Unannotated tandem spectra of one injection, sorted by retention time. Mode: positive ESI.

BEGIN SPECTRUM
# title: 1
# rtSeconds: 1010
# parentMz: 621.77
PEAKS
609.451;59
605.495;42
604.265;41
603.363;100
597.738;45
563.383;72
559.401;50
552.885;39
408.863;43
320.749;37
END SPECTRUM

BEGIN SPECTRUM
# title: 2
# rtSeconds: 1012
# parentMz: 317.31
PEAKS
300.265;26
299.170;27
273.961;16
272.162;16
271.334;28
259.218;22
256.154;17
245.263;20
191.134;17
170.013;100
END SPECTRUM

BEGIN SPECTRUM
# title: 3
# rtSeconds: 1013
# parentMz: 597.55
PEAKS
580.227;100
579.485;68
565.438;23
534.044;83
436.336;31
435.317;80
414.237;18
409.165;30
408.125;30
277.059;21
END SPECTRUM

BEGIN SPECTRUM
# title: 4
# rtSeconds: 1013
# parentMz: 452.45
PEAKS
421.187;4
420.205;22
419.213;100
405.262;13
393.318;3
391.212;5
378.257;5
377.254;29
END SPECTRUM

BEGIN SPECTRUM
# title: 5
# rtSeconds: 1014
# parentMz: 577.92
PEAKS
560.291;26
559.410;37
546.323;21
545.256;100
535.412;11
531.238;15
519.358;22
518.328;12
517.329;17
503.232;27
END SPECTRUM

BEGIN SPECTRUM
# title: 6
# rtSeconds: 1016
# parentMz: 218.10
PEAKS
200.196;28
199.158;29
185.023;100
158.951;73
157.095;29
141.038;79
135.022;69
128.924;22
82.924;20
77.013;22
END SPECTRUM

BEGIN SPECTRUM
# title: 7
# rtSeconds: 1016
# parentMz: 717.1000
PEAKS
715.439;23
699.609;22
698.540;28
697.570;69
683.604;34
658.547;24
657.504;100
656.333;46
630.751;20
603.475;19
END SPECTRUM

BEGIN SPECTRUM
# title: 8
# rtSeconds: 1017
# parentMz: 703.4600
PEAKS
701.579;37
686.431;37
685.503;48
684.606;31
671.403;38
670.156;45
645.458;60
644.352;43
643.457;100
642.646;35
END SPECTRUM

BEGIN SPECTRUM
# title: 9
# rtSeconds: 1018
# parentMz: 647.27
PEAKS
645.558;76
629.578;47
628.517;75
627.609;45
615.485;38
614.702;45
589.356;43
588.430;47
587.542;100
534.171;52
END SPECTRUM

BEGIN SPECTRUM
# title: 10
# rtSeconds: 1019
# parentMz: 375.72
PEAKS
358.248;21
357.442;72
343.222;29
331.390;26
329.244;20
317.224;55
315.270;21
263.027;25
250.087;100
249.217;38
END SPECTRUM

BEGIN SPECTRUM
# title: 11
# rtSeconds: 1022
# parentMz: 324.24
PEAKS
307.181;15
305.242;100
291.211;40
279.195;17
277.166;23
267.172;16
265.178;60
263.255;23
261.183;16
251.185;30
END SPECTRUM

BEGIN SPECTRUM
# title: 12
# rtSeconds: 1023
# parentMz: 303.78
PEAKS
291.321;6
286.144;100
277.187;43
259.017;7
235.157;6
226.181;4
212.943;8
207.803;6
201.172;5
191.136;32
END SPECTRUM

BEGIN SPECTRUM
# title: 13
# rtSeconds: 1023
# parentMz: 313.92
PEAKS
297.339;55
295.239;100
282.265;54
281.172;85
271.215;48
267.287;98
255.128;37
253.915;48
252.987;40
180.992;76
END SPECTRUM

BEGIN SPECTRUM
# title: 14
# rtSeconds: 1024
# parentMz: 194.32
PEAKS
177.111;22
175.140;44
166.088;100
165.126;37
154.043;21
151.047;50
150.104;31
137.094;25
135.074;34
133.054;26
END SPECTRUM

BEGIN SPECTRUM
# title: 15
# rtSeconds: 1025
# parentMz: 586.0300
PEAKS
576.309;38
568.482;84
567.218;83
553.365;54
539.494;43
527.375;81
525.229;49
496.162;40
473.423;100
415.172;44
END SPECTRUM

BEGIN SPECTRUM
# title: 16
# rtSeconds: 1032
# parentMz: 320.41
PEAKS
308.147;63
302.807;82
302.105;54
293.830;50
289.178;48
284.930;49
274.325;54
263.132;100
233.109;77
232.219;55
END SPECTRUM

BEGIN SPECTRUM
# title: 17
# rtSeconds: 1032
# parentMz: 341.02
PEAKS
325.063;26
323.260;58
322.259;60
309.279;28
308.242;63
296.277;56
282.146;37
281.138;100
280.296;19
228.213;37
END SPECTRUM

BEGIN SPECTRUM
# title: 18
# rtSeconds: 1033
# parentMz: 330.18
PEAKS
312.242;14
311.190;28
287.208;10
271.230;18
270.076;10
269.225;14
268.334;100
255.261;20
217.166;11
206.155;25
END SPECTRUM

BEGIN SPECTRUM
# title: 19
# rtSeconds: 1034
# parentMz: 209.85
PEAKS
192.123;21
191.075;75
179.127;100
177.120;79
164.985;85
163.064;19
149.036;20
133.065;34
112.050;45
97.925;77
END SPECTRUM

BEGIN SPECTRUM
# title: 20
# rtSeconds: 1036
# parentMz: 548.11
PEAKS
532.586;34
531.517;100
530.438;43
504.526;26
501.487;48
487.542;87
461.413;32
453.249;38
413.884;31
264.256;43
END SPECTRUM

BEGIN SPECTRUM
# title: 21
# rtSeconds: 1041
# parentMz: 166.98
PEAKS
149.110;34
148.070;17
146.042;9
137.989;13
124.126;10
123.114;11
121.026;13
119.961;49
118.105;100
73.969;10
END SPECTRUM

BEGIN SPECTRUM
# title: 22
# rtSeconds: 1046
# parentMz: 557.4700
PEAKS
539.459;9
538.400;7
530.322;6
529.230;12
528.223;100
527.415;11
510.373;5
500.299;4
484.187;8
452.287;12
END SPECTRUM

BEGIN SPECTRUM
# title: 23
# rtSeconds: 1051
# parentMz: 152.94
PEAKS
137.038;23
135.112;100
125.017;30
124.058;55
111.107;34
109.091;18
97.006;29
95.000;34
93.012;19
89.062;23
END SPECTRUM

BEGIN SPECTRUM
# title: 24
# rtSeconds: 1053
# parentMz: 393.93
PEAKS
376.254;25
375.292;43
361.233;19
349.235;14
336.366;22
335.356;100
333.238;16
291.343;21
290.269;86
125.928;15
END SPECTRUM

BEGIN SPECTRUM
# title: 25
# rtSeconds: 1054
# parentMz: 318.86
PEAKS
302.250;67
301.173;97
300.176;53
291.290;42
286.326;38
275.285;65
272.173;52
262.186;41
261.188;100
247.774;50
END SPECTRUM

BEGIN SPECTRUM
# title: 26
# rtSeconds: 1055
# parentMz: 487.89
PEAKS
470.401;20
469.415;100
468.522;42
458.524;17
455.299;60
443.415;37
441.456;17
429.255;60
367.379;23
319.330;16
END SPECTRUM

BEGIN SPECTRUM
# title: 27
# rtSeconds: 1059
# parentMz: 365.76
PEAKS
348.264;10
347.143;20
308.338;22
307.273;96
305.134;15
263.241;19
262.226;100
203.042;68
184.995;45
126.061;21
END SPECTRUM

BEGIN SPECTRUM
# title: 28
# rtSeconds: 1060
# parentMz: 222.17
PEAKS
204.107;34
203.113;31
200.882;70
192.130;75
177.226;100
174.917;35
162.997;50
115.117;55
88.956;92
70.036;49
END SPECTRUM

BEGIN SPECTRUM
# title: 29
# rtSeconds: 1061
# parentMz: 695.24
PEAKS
693.628;28
677.383;25
675.403;15
664.490;10
663.371;12
635.483;10
616.261;16
413.286;100
412.213;12
305.231;14
END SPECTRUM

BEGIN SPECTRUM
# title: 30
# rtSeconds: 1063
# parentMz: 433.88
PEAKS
416.329;21
415.336;19
406.274;23
405.203;100
388.246;17
387.207;30
375.396;35
359.266;17
311.268;28
262.140;20
END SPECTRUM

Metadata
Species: Mus musculus
Instrument: LTQ FT
Run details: material: abdomen tissue section
Study: mouse embryo tissue section nanoDESI data dependent collection
